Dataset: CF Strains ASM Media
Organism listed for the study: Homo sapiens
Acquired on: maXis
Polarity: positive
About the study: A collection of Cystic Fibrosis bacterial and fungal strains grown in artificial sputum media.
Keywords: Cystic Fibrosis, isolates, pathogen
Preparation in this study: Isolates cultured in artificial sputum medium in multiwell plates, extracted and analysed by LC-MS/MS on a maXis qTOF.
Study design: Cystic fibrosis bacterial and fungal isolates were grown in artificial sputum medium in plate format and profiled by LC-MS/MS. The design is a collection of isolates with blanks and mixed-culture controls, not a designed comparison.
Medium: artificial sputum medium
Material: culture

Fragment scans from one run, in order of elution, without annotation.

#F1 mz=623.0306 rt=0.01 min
• 393.9741;16
• 415.9716;14
• 455.9834;15
• 475.9908;25
• 477.9925;23
• 478.9790;13
• 540.0037;90
• 541.0095;16
• 558.0162;26
• 623.0308;100

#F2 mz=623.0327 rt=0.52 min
• 393.9665;16
• 413.9757;16
• 415.9775;15
• 475.9912;34
• 477.9934;37
• 540.0064;65
• 541.0110;23
• 544.2055;11
• 558.0175;11
• 623.0295;100

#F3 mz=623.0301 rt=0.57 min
• 353.9571;22
• 415.9659;26
• 455.9852;15
• 475.9844;19
• 476.0762;14
• 477.9883;18
• 540.0070;57
• 558.0150;23
• 560.0208;17
• 623.0305;100

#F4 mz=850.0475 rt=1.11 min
• 96.9236;14
• 147.0710;14
• 227.0672;17
• 239.1023;15
• 281.1303;11
• 521.0308;14
• 724.9384;12
• 806.8557;15
• 807.9984;100
• 809.0167;34

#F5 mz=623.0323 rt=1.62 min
• 290.9283;23
• 291.9449;28
• 393.9735;62
• 395.9637;25
• 413.9729;29
• 455.9757;39
• 477.9866;29
• 540.0068;100
• 558.0162;36
• 623.0332;77

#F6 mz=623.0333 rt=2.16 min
• 351.9568;18
• 352.9458;30
• 393.9727;24
• 415.9749;32
• 455.9837;21
• 477.9860;41
• 486.9062;16
• 540.0095;100
• 558.0145;24
• 623.0319;79

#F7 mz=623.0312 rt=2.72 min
• 287.9484;21
• 294.0472;21
• 331.9508;40
• 393.9693;30
• 413.9778;20
• 475.9935;25
• 477.9870;44
• 540.0068;83
• 558.0173;72
• 623.0317;100

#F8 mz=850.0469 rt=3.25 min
• 229.1566;15
• 242.1122;17
• 308.1466;16
• 341.1442;14
• 369.1254;17
• 407.1925;77
• 408.2000;14
• 445.0535;20
• 808.0005;100
• 847.3615;23

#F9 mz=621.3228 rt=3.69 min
• 286.1400;31
• 292.1344;31
• 320.1248;64
• 405.2146;50
• 406.2129;40
• 433.2038;35
• 477.9900;45
• 540.0047;100
• 541.0093;39
• 558.0170;42

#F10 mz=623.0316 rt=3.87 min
• 120.0771;25
• 165.1059;20
• 353.9558;22
• 415.9702;24
• 431.0419;21
• 477.9937;49
• 540.0043;100
• 541.0119;28
• 558.0240;27
• 623.0325;60

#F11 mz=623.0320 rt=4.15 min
• 186.1744;20
• 254.8510;25
• 352.9379;34
• 413.9688;30
• 475.9906;28
• 477.9870;61
• 539.9244;35
• 540.0017;100
• 558.0167;52
• 623.0345;66

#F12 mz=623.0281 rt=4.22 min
• 229.0362;17
• 331.9547;23
• 353.9583;23
• 415.9753;21
• 425.7177;19
• 477.9904;17
• 540.0061;100
• 558.0179;18
• 568.2257;18
• 623.0308;57

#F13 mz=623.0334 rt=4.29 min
• 287.9974;19
• 353.9564;26
• 393.9719;30
• 415.9813;27
• 475.9992;34
• 477.9823;43
• 540.0057;100
• 558.0125;33
• 559.0193;28
• 623.0319;72

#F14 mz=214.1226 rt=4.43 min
• 154.0709;15
• 159.0694;35
• 162.0575;21
• 168.0829;20
• 170.0665;15
• 172.0744;18
• 177.0404;10
• 184.0753;100
• 185.0832;15
• 198.0905;13

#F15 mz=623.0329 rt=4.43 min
• 107.0912;27
• 271.1415;27
• 292.9198;31
• 393.9641;41
• 455.9736;25
• 475.9974;39
• 477.9875;36
• 540.0054;83
• 558.0164;33
• 623.0311;100

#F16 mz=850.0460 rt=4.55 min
• 169.0781;13
• 187.1031;15
• 195.0131;12
• 374.7877;17
• 408.8628;17
• 514.9000;12
• 565.9014;13
• 653.0557;14
• 807.9984;100
• 809.0115;14

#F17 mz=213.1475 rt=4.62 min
• 91.0560;15
• 92.0660;21
• 109.0812;12
• 120.0471;10
• 130.0668;44
• 131.0895;11
• 158.0648;17
• 159.0681;100
• 172.0776;37
• 184.0772;27

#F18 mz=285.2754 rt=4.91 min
• 159.0665;24
• 162.0563;20
• 184.0754;81
• 185.0868;31
• 186.0926;100
• 187.0946;28
• 196.0774;15
• 198.0955;18
• 268.1709;19
• 270.1865;22

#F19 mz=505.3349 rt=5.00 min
• 164.9295;15
• 196.9667;14
• 206.9634;13
• 233.0486;18
• 250.1477;13
• 263.1168;14
• 281.0699;18
• 331.2162;13
• 413.2719;18
• 505.3326;100

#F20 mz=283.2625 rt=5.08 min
• 117.0571;14
• 155.0738;12
• 159.0687;68
• 160.0751;22
• 172.0755;100
• 183.0657;12
• 183.0870;13
• 196.0721;22
• 202.0880;16
• 210.0893;14

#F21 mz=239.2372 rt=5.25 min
• 81.0725;15
• 92.0279;17
• 93.0605;16
• 130.0642;26
• 132.0449;15
• 159.0671;85
• 172.0754;53
• 184.0765;100
• 198.0914;24
• 210.0880;15

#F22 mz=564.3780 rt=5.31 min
• 164.9270;35
• 228.0625;34
• 269.0995;33
• 285.1772;34
• 305.0973;35
• 313.1601;35
• 313.2101;37
• 415.0154;33
• 419.9217;36
• 564.3815;100

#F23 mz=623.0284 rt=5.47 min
• 125.9919;16
• 289.0270;16
• 290.9238;22
• 414.0117;16
• 455.9857;41
• 475.9878;26
• 476.9868;16
• 540.0054;56
• 558.0298;28
• 623.0301;100

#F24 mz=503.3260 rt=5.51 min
• 86.0969;8
• 243.1611;8
• 244.1682;100
• 245.1712;34
• 246.1760;9
• 247.0824;7
• 260.1625;73
• 261.1624;20
• 262.1762;8
• 388.2486;7

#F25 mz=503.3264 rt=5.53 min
• 166.1111;7
• 242.1513;11
• 244.1703;100
• 244.2224;7
• 245.1714;20
• 254.0203;7
• 260.1653;92
• 261.1683;16
• 282.8524;8
• 413.2761;7

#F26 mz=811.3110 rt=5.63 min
• 216.2626;3
• 337.2381;3
• 341.2692;3
• 409.1592;17
• 410.1641;7
• 425.1363;100
• 425.2071;5
• 425.8523;3
• 426.1387;33
• 427.1337;23

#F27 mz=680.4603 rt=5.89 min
• 239.0928;26
• 271.1971;30
• 309.1594;33
• 319.0126;31
• 358.1030;26
• 367.9386;28
• 423.1255;27
• 438.2019;50
• 513.1425;25
• 680.4615;100

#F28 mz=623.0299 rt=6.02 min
• 184.0783;29
• 249.9969;25
• 287.9501;27
• 289.0068;25
• 331.9511;30
• 455.9877;40
• 477.9929;56
• 540.0057;81
• 558.0092;34
• 623.0274;100

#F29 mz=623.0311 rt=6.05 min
• 144.8733;28
• 269.9452;30
• 289.9369;28
• 411.9758;30
• 413.9269;37
• 413.9771;39
• 477.9842;59
• 540.0055;87
• 558.0171;68
• 623.0317;100

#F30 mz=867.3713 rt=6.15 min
• 387.0823;8
• 437.1990;24
• 438.1945;7
• 449.0884;7
• 453.1683;100
• 454.1693;45
• 455.1638;21
• 456.1686;12
• 459.1701;7
• 635.2997;7

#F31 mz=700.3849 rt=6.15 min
• 116.1300;11
• 184.0714;18
• 201.1257;12
• 286.1797;100
• 287.1853;18
• 288.2504;12
• 437.1909;59
• 438.1971;14
• 496.8739;11
• 626.1964;14

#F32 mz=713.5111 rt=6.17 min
• 66.9837;16
• 119.0897;16
• 175.1412;17
• 282.2243;15
• 282.2796;36
• 296.1958;20
• 299.3078;100
• 300.3037;29
• 436.9926;16
• 437.1950;22

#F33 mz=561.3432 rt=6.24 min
• 226.7495;13
• 266.1954;13
• 270.1841;20
• 292.1669;100
• 293.1701;25
• 293.1993;13
• 294.1823;25
• 310.1701;16
• 439.1933;13
• 467.2815;14

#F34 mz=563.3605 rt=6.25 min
• 166.9782;8
• 217.0671;8
• 270.1828;7
• 273.2034;7
• 292.1666;76
• 293.1710;15
• 294.1815;100
• 295.1915;32
• 310.1722;12
• 313.2094;7

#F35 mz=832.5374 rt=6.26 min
• 272.1976;10
• 273.2026;6
• 288.1950;13
• 289.1982;7
• 292.1672;81
• 293.1713;19
• 294.1807;100
• 295.1867;23
• 563.3646;13
• 564.3752;7

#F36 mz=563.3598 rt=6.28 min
• 199.0702;14
• 272.1993;33
• 273.2030;24
• 274.2097;24
• 289.2051;23
• 292.1667;100
• 293.1711;29
• 294.1826;70
• 341.0451;15
• 428.7419;15

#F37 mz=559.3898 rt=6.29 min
• 192.8319;7
• 270.1849;51
• 271.1890;23
• 272.2018;83
• 273.2057;24
• 288.1950;100
• 288.2311;10
• 289.1969;25
• 292.1646;27
• 294.1834;8

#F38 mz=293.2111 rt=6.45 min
• 158.0579;11
• 159.0678;100
• 172.0749;19
• 183.0679;28
• 184.0759;50
• 185.0841;18
• 186.0930;18
• 198.0938;24
• 210.0902;19
• 211.0973;9

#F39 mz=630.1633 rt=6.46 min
• 199.1709;5
• 351.9938;7
• 367.1501;5
• 437.2292;7
• 443.1661;5
• 463.1622;10
• 503.1983;10
• 508.1249;5
• 627.2709;6
• 630.1627;100

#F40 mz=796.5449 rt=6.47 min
• 134.0948;60
• 167.0167;61
• 184.0782;60
• 200.9142;59
• 373.1270;63
• 630.2467;57
• 656.1276;63
• 725.0978;60
• 755.6833;63
• 796.5488;100

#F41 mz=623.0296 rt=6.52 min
• 289.0134;32
• 308.2965;34
• 393.9643;29
• 415.9739;43
• 433.9765;26
• 455.9904;27
• 477.9913;32
• 540.0065;70
• 558.0173;31
• 623.0358;100

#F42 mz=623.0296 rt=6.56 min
• 125.9941;14
• 364.2378;17
• 393.9727;38
• 475.9960;18
• 477.9880;24
• 496.0011;14
• 540.0059;54
• 541.0162;17
• 558.0201;17
• 623.0320;100

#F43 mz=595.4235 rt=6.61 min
• 117.9082;3
• 172.0741;6
• 178.1954;3
• 185.0856;3
• 186.0930;5
• 296.2001;18
• 297.2025;7
• 298.2168;100
• 299.2206;38
• 300.2228;4

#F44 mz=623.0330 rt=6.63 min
• 372.1640;26
• 395.9634;30
• 415.9733;37
• 416.9718;27
• 475.9983;49
• 477.9950;46
• 540.0031;54
• 558.0132;25
• 559.0219;31
• 623.0304;100

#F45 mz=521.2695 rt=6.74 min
• 147.9835;11
• 149.0232;14
• 233.9937;15
• 282.9662;13
• 323.1873;11
• 351.1402;100
• 352.1414;27
• 379.1725;25
• 380.1707;15
• 459.2597;11

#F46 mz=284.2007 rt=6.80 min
• 159.0667;85
• 160.0741;33
• 172.0775;85
• 175.0618;68
• 184.0769;100
• 185.0837;67
• 186.0565;37
• 186.0925;29
• 198.0943;32
• 284.2009;49

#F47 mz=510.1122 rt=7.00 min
• 143.0940;6
• 230.0280;7
• 313.1568;5
• 348.0112;7
• 349.0645;100
• 349.1173;8
• 350.0679;36
• 351.0715;10
• 429.3234;10
• 430.3222;5

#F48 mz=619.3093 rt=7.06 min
• 259.1467;58
• 300.2284;61
• 321.2050;66
• 322.2147;100
• 341.3011;54
• 475.9951;56
• 477.9887;80
• 540.0045;99
• 558.0172;59
• 619.3082;97

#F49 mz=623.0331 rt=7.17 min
• 115.0891;37
• 124.9987;30
• 214.9520;30
• 267.9464;36
• 287.9622;30
• 321.2448;47
• 475.9913;30
• 477.9919;91
• 540.0045;100
• 623.0339;89

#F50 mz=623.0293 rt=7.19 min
• 288.9952;17
• 321.2406;16
• 325.2596;19
• 393.9626;27
• 413.9835;16
• 457.9756;22
• 477.9840;40
• 540.0013;39
• 619.4122;17
• 623.0326;100

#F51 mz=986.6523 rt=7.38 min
• 310.3123;13
• 341.3054;53
• 342.3116;15
• 421.2683;21
• 464.3115;39
• 465.3175;16
• 482.3234;100
• 482.3792;18
• 483.3262;41
• 484.3359;13

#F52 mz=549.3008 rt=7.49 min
• 104.9933;12
• 109.1061;8
• 149.0177;17
• 233.1115;14
• 252.1101;9
• 379.0713;8
• 379.1707;100
• 380.1743;30
• 381.1747;8
• 547.3103;8

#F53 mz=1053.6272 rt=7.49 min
• 379.1713;19
• 445.1915;5
• 487.2873;6
• 540.0671;5
• 549.2976;100
• 549.3941;4
• 550.3038;29
• 551.2969;7
• 601.5226;4
• 873.0476;4

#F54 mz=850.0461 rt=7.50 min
• 109.0293;17
• 147.1069;17
• 184.0755;20
• 348.1184;15
• 379.1826;19
• 527.3224;41
• 549.2970;33
• 550.3041;22
• 808.0083;100
• 808.9965;19

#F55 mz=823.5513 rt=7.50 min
• 184.0754;13
• 185.0882;10
• 291.0005;11
• 379.1719;9
• 441.4039;9
• 527.3174;100
• 528.3215;52
• 529.3267;13
• 549.3003;10
• 558.4403;9

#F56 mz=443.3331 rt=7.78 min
• 124.1180;15
• 154.1227;13
• 177.8984;13
• 221.1512;14
• 270.1855;18
• 271.1938;13
• 340.3134;20
• 341.3217;21
• 441.4293;14
• 443.3347;100

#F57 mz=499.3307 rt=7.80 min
• 91.0560;8
• 184.0783;6
• 195.0325;5
• 261.1633;5
• 305.2015;5
• 315.1120;6
• 325.1592;5
• 331.2165;6
• 497.2727;6
• 499.3312;100

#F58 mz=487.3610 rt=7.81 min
• 103.0447;9
• 122.0648;9
• 231.9666;11
• 271.1512;10
• 279.0241;12
• 302.6821;10
• 312.2076;11
• 321.2782;10
• 445.2715;9
• 487.3594;100

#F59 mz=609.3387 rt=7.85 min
• 149.0518;9
• 180.9096;9
• 239.2404;7
• 297.2666;8
• 321.2390;9
• 379.1746;9
• 381.1721;8
• 567.4489;8
• 592.9681;8
• 609.3375;100

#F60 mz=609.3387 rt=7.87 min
• 137.0993;16
• 168.9645;17
• 188.0778;16
• 208.1089;14
• 271.2625;15
• 311.2440;14
• 336.1327;14
• 379.1617;16
• 606.4375;17
• 609.3387;100

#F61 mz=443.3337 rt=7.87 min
• 91.0636;12
• 105.0684;19
• 133.1069;15
• 135.1165;12
• 187.1493;13
• 253.1746;13
• 270.1902;13
• 305.0002;11
• 384.3572;13
• 443.3349;100

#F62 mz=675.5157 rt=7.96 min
• 157.0932;6
• 184.0764;5
• 250.0848;5
• 319.2203;7
• 321.2397;100
• 322.2455;18
• 333.9989;8
• 377.2662;22
• 387.2112;6
• 405.2534;5

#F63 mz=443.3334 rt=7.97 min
• 93.9389;12
• 124.1291;12
• 142.9370;11
• 148.1141;10
• 174.9491;11
• 180.9657;12
• 182.9537;14
• 203.1379;11
• 203.1719;12
• 443.3352;100

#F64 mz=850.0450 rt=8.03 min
• 183.2137;11
• 256.8192;15
• 377.2650;100
• 378.2714;12
• 411.3589;14
• 436.9391;11
• 549.4745;12
• 599.5067;13
• 807.9994;37
• 848.5253;11

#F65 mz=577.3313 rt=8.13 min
• 116.9926;11
• 150.0217;10
• 212.7920;9
• 215.1005;12
• 233.1158;22
• 379.1716;100
• 380.1731;18
• 407.2026;45
• 408.2060;32
• 577.3332;27

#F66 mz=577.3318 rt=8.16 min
• 104.9920;17
• 117.0937;7
• 149.0165;9
• 261.1399;10
• 363.1612;10
• 379.1701;100
• 380.1766;65
• 407.2020;30
• 408.2025;8
• 577.3282;20

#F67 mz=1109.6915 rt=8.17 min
• 261.7900;9
• 355.2722;10
• 571.3146;11
• 573.2548;12
• 577.3293;100
• 578.3393;37
• 578.4053;10
• 579.3365;10
• 673.4301;10
• 755.2300;10

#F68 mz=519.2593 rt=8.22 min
• 95.0849;9
• 111.1190;9
• 127.0742;10
• 153.1642;11
• 164.9321;9
• 177.1224;9
• 275.1593;10
• 363.1683;8
• 453.3234;9
• 519.2568;100

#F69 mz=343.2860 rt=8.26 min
• 110.0738;26
• 199.0618;27
• 209.1196;24
• 213.1402;25
• 215.1065;29
• 234.2824;27
• 341.0745;28
• 341.2675;62
• 341.7319;27
• 343.2820;100

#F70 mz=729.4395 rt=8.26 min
• 176.0710;13
• 184.0765;16
• 239.1592;12
• 398.3285;12
• 437.3275;39
• 543.4977;14
• 583.3700;15
• 583.4054;13
• 589.5462;14
• 729.4363;100

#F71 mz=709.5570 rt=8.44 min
• 185.0784;3
• 353.2665;100
• 353.3344;3
• 354.2693;31
• 378.3330;7
• 379.1719;3
• 379.2818;79
• 379.3643;3
• 380.2850;17
• 381.2904;3

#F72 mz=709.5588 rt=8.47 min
• 184.0755;5
• 221.0801;3
• 353.2665;100
• 354.2704;27
• 355.2725;3
• 378.3378;2
• 379.2819;100
• 379.3596;3
• 380.2847;29
• 381.2932;3

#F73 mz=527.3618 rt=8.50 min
• 101.9318;4
• 139.0777;3
• 225.0404;3
• 236.0746;3
• 242.2828;3
• 344.3123;3
• 413.2028;3
• 470.1990;3
• 485.3626;3
• 527.3618;100

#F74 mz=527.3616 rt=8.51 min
• 133.0850;3
• 139.0730;3
• 273.1021;3
• 303.1177;3
• 339.2263;3
• 340.1935;3
• 352.3666;4
• 357.8694;3
• 512.1068;3
• 527.3624;100

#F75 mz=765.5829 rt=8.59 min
• 184.0735;18
• 211.1306;4
• 329.3771;3
• 343.3577;3
• 407.2764;7
• 408.2786;7
• 409.2914;100
• 409.3441;4
• 410.2930;32
• 411.2943;8

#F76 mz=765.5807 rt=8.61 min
• 105.0255;8
• 184.0744;57
• 185.0788;12
• 397.0001;9
• 405.2880;12
• 409.2409;9
• 409.2924;100
• 410.2966;43
• 411.2980;10
• 627.5310;8

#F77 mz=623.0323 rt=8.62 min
• 142.0353;33
• 245.9306;28
• 290.9471;27
• 331.9544;37
• 393.9740;43
• 455.9857;37
• 477.9866;29
• 540.0035;100
• 620.4636;40
• 623.0317;80

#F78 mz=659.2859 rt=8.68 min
• 92.0641;14
• 117.0980;14
• 184.0722;13
• 307.0383;12
• 335.9832;13
• 377.3010;13
• 502.0136;13
• 583.2642;16
• 657.3564;12
• 659.2834;100

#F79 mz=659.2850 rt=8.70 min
• 137.1295;16
• 222.1602;18
• 294.0058;15
• 341.2027;15
• 347.1770;14
• 379.2803;14
• 386.1983;14
• 639.3062;18
• 657.2379;15
• 659.2849;100

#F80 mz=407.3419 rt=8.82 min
• 159.0125;7
• 182.0857;11
• 184.0743;15
• 184.8990;7
• 237.0745;8
• 264.2671;12
• 266.2797;7
• 294.2001;9
• 397.4361;8
• 407.3399;100

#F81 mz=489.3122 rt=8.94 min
• 174.0588;13
• 183.0600;14
• 228.1073;12
• 307.1177;13
• 337.2375;11
• 363.1685;18
• 391.3131;13
• 406.7509;11
• 470.4016;15
• 489.3118;100

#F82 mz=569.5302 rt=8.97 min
• 113.0741;17
• 117.0378;18
• 117.0747;15
• 127.0920;18
• 312.3088;13
• 313.2057;12
• 317.2584;18
• 551.5204;15
• 552.5161;13
• 569.5289;100

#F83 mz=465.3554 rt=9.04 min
• 128.9724;16
• 155.0915;13
• 168.0381;13
• 169.0549;13
• 183.0764;16
• 250.1823;15
• 280.3006;16
• 353.2351;14
• 463.4223;14
• 465.3496;100

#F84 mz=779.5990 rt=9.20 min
• 184.0742;62
• 185.0781;10
• 197.9678;10
• 361.2734;8
• 381.2991;24
• 382.2960;14
• 385.2267;6
• 421.2935;100
• 422.2950;33
• 423.2909;6

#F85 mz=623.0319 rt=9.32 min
• 282.2859;48
• 329.9460;66
• 393.9688;73
• 477.9929;91
• 540.0064;99
• 540.9963;50
• 558.0215;64
• 620.3687;55
• 620.4293;53
• 623.0352;100

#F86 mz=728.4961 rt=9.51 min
• 99.0822;17
• 157.1057;19
• 184.0753;100
• 188.1023;16
• 339.2836;16
• 589.5435;37
• 590.5615;25
• 591.5650;34
• 666.4892;28
• 685.4361;24

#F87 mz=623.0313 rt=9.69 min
• 215.1678;27
• 264.2683;32
• 290.0080;29
• 413.9776;35
• 437.2156;33
• 475.9886;49
• 477.9839;42
• 540.0030;92
• 558.0197;53
• 623.0336;100

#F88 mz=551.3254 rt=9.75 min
• 142.1562;13
• 184.0972;11
• 188.0751;12
• 193.0251;11
• 236.2398;16
• 264.2684;51
• 265.2760;14
• 280.2374;11
• 341.1992;13
• 551.3235;100

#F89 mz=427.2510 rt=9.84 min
• 164.9863;43
• 179.0032;68
• 180.9836;67
• 194.9976;44
• 197.0107;48
• 213.0063;39
• 214.9865;87
• 229.0015;100
• 247.0125;35
• 427.2490;44

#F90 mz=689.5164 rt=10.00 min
• 97.0937;13
• 124.0847;15
• 133.9682;15
• 137.1341;13
• 225.2164;14
• 261.1727;17
• 439.3163;19
• 551.5031;14
• 687.4702;16
• 689.5145;100

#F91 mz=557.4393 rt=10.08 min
• 181.0620;15
• 196.0833;13
• 268.1905;14
• 309.2781;15
• 457.2876;19
• 477.3168;14
• 537.3729;14
• 537.4144;16
• 555.4398;14
• 557.4353;100

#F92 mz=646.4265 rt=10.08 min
• 157.1225;25
• 177.1183;16
• 244.1757;19
• 260.1720;16
• 264.2690;100
• 282.2786;28
• 334.2075;17
• 628.5961;16
• 644.5015;16
• 646.4291;41

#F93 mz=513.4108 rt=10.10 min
• 85.0324;14
• 98.9873;16
• 122.1022;15
• 147.1143;22
• 233.1550;13
• 325.8301;14
• 397.3698;13
• 401.2203;12
• 465.3889;13
• 513.4120;100

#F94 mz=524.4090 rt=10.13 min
• 185.0867;21
• 200.9115;14
• 240.1841;15
• 242.1546;40
• 243.1580;23
• 268.1699;41
• 270.1846;100
• 271.1854;43
• 313.1812;13
• 522.5964;43

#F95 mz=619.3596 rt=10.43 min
• 85.1020;21
• 162.0541;27
• 208.0469;47
• 242.2909;22
• 264.2666;57
• 327.0906;23
• 540.0062;35
• 558.0287;31
• 559.5117;29
• 619.3623;100

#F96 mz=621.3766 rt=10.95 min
• 146.0289;32
• 264.2703;65
• 313.1772;44
• 393.9741;30
• 456.0022;32
• 540.0043;58
• 554.3840;39
• 618.5834;39
• 619.3687;100
• 619.4470;39

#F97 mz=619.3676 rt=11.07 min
• 282.2824;45
• 383.0101;38
• 415.9637;68
• 457.9825;42
• 492.2985;44
• 540.0046;42
• 553.3956;50
• 558.0057;41
• 582.6452;40
• 619.3633;100

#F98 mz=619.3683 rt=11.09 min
• 209.0566;23
• 264.2730;31
• 329.9552;22
• 366.2860;21
• 414.0122;26
• 539.9977;27
• 556.3294;20
• 571.4768;20
• 617.3839;20
• 619.3655;100

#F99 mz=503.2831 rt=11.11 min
• 120.0824;18
• 184.8885;11
• 206.1609;15
• 218.9164;10
• 221.2253;9
• 270.2488;12
• 399.2344;10
• 456.1937;10
• 457.2781;39
• 503.2821;100

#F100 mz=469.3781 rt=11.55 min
• 104.9686;74
• 185.0045;88
• 193.0886;79
• 221.1364;78
• 233.2338;81
• 300.7279;97
• 307.2156;72
• 314.9532;72
• 427.2737;75
• 466.5558;100

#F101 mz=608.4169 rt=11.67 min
• 139.1483;13
• 218.9163;14
• 280.2709;15
• 282.2779;15
• 310.3001;18
• 327.3677;16
• 473.1443;14
• 561.3715;15
• 605.4154;14
• 608.4204;100

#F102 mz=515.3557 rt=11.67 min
• 172.9803;12
• 249.1900;15
• 256.2685;14
• 270.9682;14
• 336.8003;14
• 469.3099;12
• 473.2712;13
• 512.5126;16
• 513.3321;18
• 515.3510;100

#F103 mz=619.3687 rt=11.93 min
• 71.9094;16
• 87.0476;17
• 264.2750;18
• 313.2047;16
• 393.9656;23
• 540.0117;27
• 573.3705;19
• 574.3786;17
• 617.5638;19
• 619.3731;100

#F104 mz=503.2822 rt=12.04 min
• 97.1035;14
• 249.0515;14
• 259.1112;13
• 274.1873;14
• 435.3814;14
• 457.2758;18
• 473.1436;13
• 501.3604;17
• 501.5039;14
• 503.2803;100

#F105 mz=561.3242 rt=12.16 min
• 110.1009;13
• 282.2800;12
• 307.1563;14
• 495.1252;13
• 515.3180;13
• 517.3252;12
• 559.3781;25
• 559.4534;12
• 559.5203;17
• 561.3234;100

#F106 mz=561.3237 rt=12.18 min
• 172.0349;13
• 185.8896;13
• 310.3131;17
• 445.8013;16
• 470.3329;14
• 515.3159;34
• 538.4008;16
• 559.3828;62
• 559.5179;51
• 561.3287;100

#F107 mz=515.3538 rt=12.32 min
• 95.0849;11
• 254.1503;11
• 256.2636;16
• 257.2734;14
• 302.2156;11
• 336.8477;15
• 356.3412;10
• 469.3468;16
• 513.5171;12
• 515.3533;100

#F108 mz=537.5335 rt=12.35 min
• 159.9439;19
• 175.0413;17
• 175.0676;17
• 256.2588;17
• 264.2731;51
• 282.2819;100
• 283.2716;22
• 284.3087;18
• 299.3064;31
• 535.4167;18

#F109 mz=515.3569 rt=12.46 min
• 185.0803;18
• 257.2717;12
• 277.0752;15
• 283.2627;21
• 349.1935;13
• 395.9596;14
• 426.7972;15
• 513.4028;14
• 513.5164;13
• 515.3567;100

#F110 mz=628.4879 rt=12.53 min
• 261.2212;10
• 265.2720;10
• 309.2817;9
• 352.2999;9
• 371.1791;10
• 404.3576;9
• 560.5015;100
• 561.5026;56
• 562.5007;13
• 626.5595;10

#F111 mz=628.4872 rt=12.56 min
• 111.0458;10
• 145.0984;8
• 331.1730;10
• 334.3749;12
• 369.3088;8
• 378.2168;10
• 449.7079;9
• 560.4998;100
• 561.5048;28
• 562.5087;19

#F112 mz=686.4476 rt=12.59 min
• 92.1100;16
• 133.0840;12
• 157.1332;13
• 175.1360;12
• 282.2778;12
• 319.0057;12
• 337.1578;13
• 560.5038;100
• 561.4999;39
• 686.4437;18

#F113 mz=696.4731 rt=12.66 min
• 87.0489;16
• 145.0864;20
• 216.9179;16
• 261.1699;15
• 435.3197;16
• 470.3291;16
• 537.3984;14
• 560.4985;100
• 561.5076;15
• 562.4995;14

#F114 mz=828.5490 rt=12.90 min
• 148.0853;9
• 150.9143;9
• 165.1140;12
• 166.0991;100
• 167.1044;16
• 169.1275;9
• 246.7548;8
• 247.2359;8
• 649.6273;12
• 686.4587;8

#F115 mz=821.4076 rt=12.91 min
• 87.0440;13
• 145.9978;13
• 156.0863;12
• 158.1841;12
• 186.1258;19
• 201.1147;13
• 668.0101;13
• 685.4337;100
• 686.4383;46
• 687.4305;11

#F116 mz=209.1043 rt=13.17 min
• 83.0551;12
• 83.0769;13
• 109.0377;14
• 110.0592;13
• 121.0785;14
• 124.0863;12
• 141.8815;11
• 148.0875;14
• 150.0670;100
• 151.0681;20

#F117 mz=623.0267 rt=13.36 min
• 250.9059;19
• 290.9294;26
• 342.2979;16
• 402.9676;15
• 413.9930;17
• 455.9879;30
• 537.9952;16
• 540.0015;100
• 541.0093;29
• 549.1503;16

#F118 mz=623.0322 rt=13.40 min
• 191.9587;34
• 351.9562;28
• 354.8336;26
• 455.9882;28
• 475.9863;70
• 477.9949;37
• 540.0035;100
• 541.0162;31
• 558.0277;31
• 623.0319;77
